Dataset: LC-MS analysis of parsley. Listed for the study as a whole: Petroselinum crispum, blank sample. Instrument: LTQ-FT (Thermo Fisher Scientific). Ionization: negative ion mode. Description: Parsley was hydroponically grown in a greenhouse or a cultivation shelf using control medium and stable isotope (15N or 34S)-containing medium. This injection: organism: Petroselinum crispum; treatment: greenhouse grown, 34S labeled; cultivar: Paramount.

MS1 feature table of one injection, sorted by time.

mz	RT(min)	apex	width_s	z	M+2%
440.129	36.37	2.5e4	19	-	-
387.130	36.37	2.0e4	27	-	-
453.198	36.37	1.7e4	23	-	-
461.167	36.45	1.1e5	23	-	-
437.203	36.45	7.5e4	19	-	-
657.300	36.45	4.4e4	19	1	-
711.142	36.45	4.0e4	30	-	-
409.172	36.45	3.7e4	19	-	-
363.167	36.45	3.6e4	19	-	-
527.235	36.45	3.5e4	35	-	-
495.175	36.45	2.9e4	23	-	-
391.161	36.45	2.5e4	51	-	-
499.202	36.45	1.9e4	23	-	-
837.303	36.52	1.3e5	13	1	-
377.146	36.52	5.3e4	27	1	-
497.191	36.52	4.5e4	27	-	-
455.097	36.52	3.5e4	27	-	-
709.292	36.52	3.4e4	35	-	-
731.332	36.52	3.0e4	17	-	-
797.266	36.52	2.5e4	22	1	-
449.168	36.52	2.5e4	18	-	-
867.307	36.52	2.1e4	24	-	-
425.094	36.52	1.4e4	27	-	-
405.179	36.52	1.2e4	31	-	-
587.256	36.59	1.2e5	17	-	-
885.361	36.59	8.6e4	17	1	-
671.276	36.59	4.8e4	24	-	-
811.327	36.59	4.5e4	17	-	-
799.327	36.59	3.6e4	17	-	-
625.270	36.59	3.2e4	16	-	-
455.177	36.59	2.8e4	31	-	-
781.275	36.59	2.4e4	16	-	-
817.334	36.59	2.3e4	13	-	-
442.157	36.59	2.2e4	20	-	-
477.136	36.59	1.5e4	16	-	-
247.119	36.59	1.4e4	13	-	-
639.291	36.59	1.4e4	16	-	-
777.337	36.67	8.7e4	16	-	-
477.198	36.67	6.8e4	24	1	-
525.218	36.67	6.4e4	24	-	-
621.297	36.67	5.9e4	16	-	-
771.331	36.67	5.3e4	20	1	-
361.150	36.67	2.5e4	28	-	-
479.213	36.67	2.3e4	35	-	-
451.217	36.67	2.2e4	16	-	-
855.309	36.67	1.8e4	35	-	-
757.317	36.67	1.5e4	20	-	-
421.208	36.67	1.1e4	16	-	-
469.220	36.67	1.1e4	43	-	-
461.109	36.73	7.0e4	16	1	-
479.119	36.73	5.4e4	20	1	-
393.177	36.73	3.7e4	20	-	-
511.205	36.73	2.1e4	24	-	-
463.184	36.73	1.9e4	30	-	-
465.198	36.73	1.6e4	42	-	-
825.311	36.73	1.2e4	35	-	-
533.152	36.73	1.1e4	20	-	-
341.088	36.79	5.9e4	20	-	-
561.219	36.79	5.9e4	18	-	-
529.250	36.79	4.7e4	16	1	-
475.150	36.79	4.2e4	24	-	-
901.355	36.79	3.4e4	24	-	-
519.173	36.79	1.9e4	47	-	-
493.194	36.79	1.8e4	53	-	-
509.222	36.86	1.3e5	15	-	-
487.146	36.86	1.1e5	25	1	-
365.182	36.86	4.2e4	18	-	-
565.177	36.86	1.2e4	33	-	-
656.158	36.92	2.8e4	14	-	-
1262.349	36.98	9.0e4	10	-	-
508.211	36.98	8.9e4	17	-	-
813.249	36.98	7.2e4	14	1	-
989.305	36.98	3.4e4	14	-	-
547.131	36.98	2.1e4	14	-	-
1109.335	37.03	5.5e4	13	-	-
409.098	37.03	2.6e4	18	-	-
387.166	37.03	2.4e4	22	-	-
845.348	37.09	1.3e5	16	1	-
757.257	37.09	9.9e4	21	-	-
759.271	37.09	7.8e4	21	1	-
805.310	37.09	6.8e4	18	-	-
815.199	37.09	6.0e4	12	-	-
311.099	37.09	5.8e4	18	-	-
377.145	37.09	5.5e4	18	-	-
791.290	37.09	4.8e4	18	1	-
703.243	37.09	3.3e4	25	-	-
334.851	37.09	1.9e4	32	-	-
325.059	37.09	1.3e4	29	-	-
889.334	37.14	1.3e5	18	-	-
1303.897	37.14	1.2e5	12	2	-
327.098	37.14	1.0e5	25	-	-
1141.323	37.14	9.2e4	12	-	-
1140.342	37.14	8.2e4	14	2	-
1466.436	37.14	6.2e4	12	-	-
443.156	37.14	5.2e4	18	-	-
763.301	37.14	4.8e4	28	-	-
1095.359	37.14	4.6e4	18	-	-
361.070	37.14	3.9e4	21	-	-
130.242	37.14	3.3e4	18	-	-
423.072	37.14	3.2e4	18	-	-
401.109	37.14	2.3e4	15	-	-
704.101	37.14	2.2e4	21	-	-
977.595	37.14	1.8e4	12	-	-
647.219	37.18	1.4e5	18	1	-
789.319	37.18	1.2e5	25	1	-
533.115	37.18	6.3e4	25	-	-
689.149	37.18	5.5e4	21	1	-
673.175	37.18	4.8e4	21	1	-
721.257	37.18	2.9e4	28	-	-
651.029	37.18	2.7e4	18	3	-
333.120	37.18	1.9e4	28	-	-
671.255	37.23	8.1e4	28	1	-
831.302	37.23	6.4e4	21	1	-
775.263	37.23	6.2e4	12	1	-
761.287	37.23	5.4e4	29	-	-
997.348	37.23	4.9e4	18	1	-
673.272	37.23	3.9e4	28	-	-
803.296	37.23	3.0e4	25	-	-
689.270	37.23	2.9e4	21	1	-
713.297	37.27	1.3e5	15	-	-
771.269	37.27	9.8e4	18	1	-
731.316	37.27	5.2e4	16	-	-
299.043	37.27	3.6e4	41	-	-
773.253	37.27	3.3e4	12	-	-
301.039	37.27	3.1e4	41	-	-
449.168	37.27	3.0e4	19	-	-
659.208	37.27	2.2e4	21	-	-
975.297	37.27	2.0e4	16	-	-
465.105	37.27	1.8e4	13	-	-
711.308	37.33	6.6e4	17	-	-
433.209	37.33	6.4e4	24	1	-
445.172	37.33	6.0e4	17	-	-
579.189	37.33	2.7e4	28	-	-
1123.380	37.39	1.1e5	14	1	-
933.286	37.39	9.4e4	14	-	-
339.166	37.39	7.6e4	17	-	-
476.097	37.39	2.7e4	10	-	-
1147.371	37.45	8.3e4	13	-	-
945.420	37.45	4.8e4	14	-	-
481.196	37.45	2.9e4	14	-	-
755.335	37.45	2.8e4	13	-	-
393.177	37.45	1.6e4	48	-	-
385.114	37.45	1.3e4	13	-	-
407.193	37.45	1.2e4	13	-	-
1047.302	37.45	1.2e4	20	-	-
525.219	37.50	1.4e5	18	-	-
836.368	37.50	8.7e4	14	1	-
479.214	37.50	7.4e4	14	-	-
361.151	37.50	6.4e4	17	-	-
539.234	37.50	6.0e4	14	-	-
523.204	37.50	5.0e4	21	-	-
437.203	37.50	4.9e4	17	-	-
449.202	37.50	2.6e4	24	-	-
677.230	37.50	2.5e4	14	-	-
453.162	37.50	2.5e4	13	-	-
518.160	37.50	2.2e4	37	-	-
365.182	37.50	1.9e4	28	-	-
409.172	37.50	1.8e4	22	-	-
611.216	37.50	1.7e4	24	-	-
477.200	37.50	1.7e4	44	-	-
565.177	37.50	1.4e4	14	-	-
391.161	37.56	4.2e4	54	1	-
527.233	37.56	3.4e4	23	-	-
563.162	37.56	2.9e4	23	-	-
1073.349	37.56	1.8e4	31	-	-
1101.360	37.62	3.9e4	36	1	-
433.173	37.62	3.6e4	26	-	-
389.183	37.62	3.4e4	24	-	-
679.282	37.62	2.6e4	68	-	-
577.178	37.70	1.3e5	26	1	-
487.146	37.70	7.2e4	26	1	-
413.109	37.70	6.4e4	22	-	-
605.168	37.70	5.4e4	34	1	-
473.108	37.70	4.7e4	18	-	-
1127.321	37.70	4.3e4	18	-	-
1063.354	37.70	3.6e4	13	-	-
515.143	37.70	3.1e4	26	-	-
609.276	37.70	2.1e4	40	-	-
349.104	37.70	2.0e4	18	-	-
533.150	37.77	1.3e5	26	1	-
1233.312	37.77	8.6e4	22	-	-
1171.334	37.77	2.4e4	21	-	-
399.093	37.77	2.2e4	19	-	-
351.166	37.77	2.0e4	32	-	-
613.235	37.77	1.2e4	22	-	-
567.145	37.77	1.2e4	18	-	-
863.317	37.86	1.1e5	22	-	-
471.151	37.86	6.5e4	18	-	-
609.201	37.86	6.1e4	22	-	-
1071.309	37.86	5.9e4	22	-	-
477.104	37.86	5.5e4	26	-	-
651.158	37.86	4.8e4	18	-	-
547.167	37.86	3.9e4	46	-	-
511.204	37.86	3.3e4	26	-	-
869.367	37.86	2.8e4	29	-	-
811.322	37.86	2.7e4	22	-	-
459.186	37.86	2.4e4	22	-	-
465.196	37.86	2.0e4	26	-	-
597.188	37.86	1.3e4	29	-	-
427.124	37.86	1.0e4	34	-	-
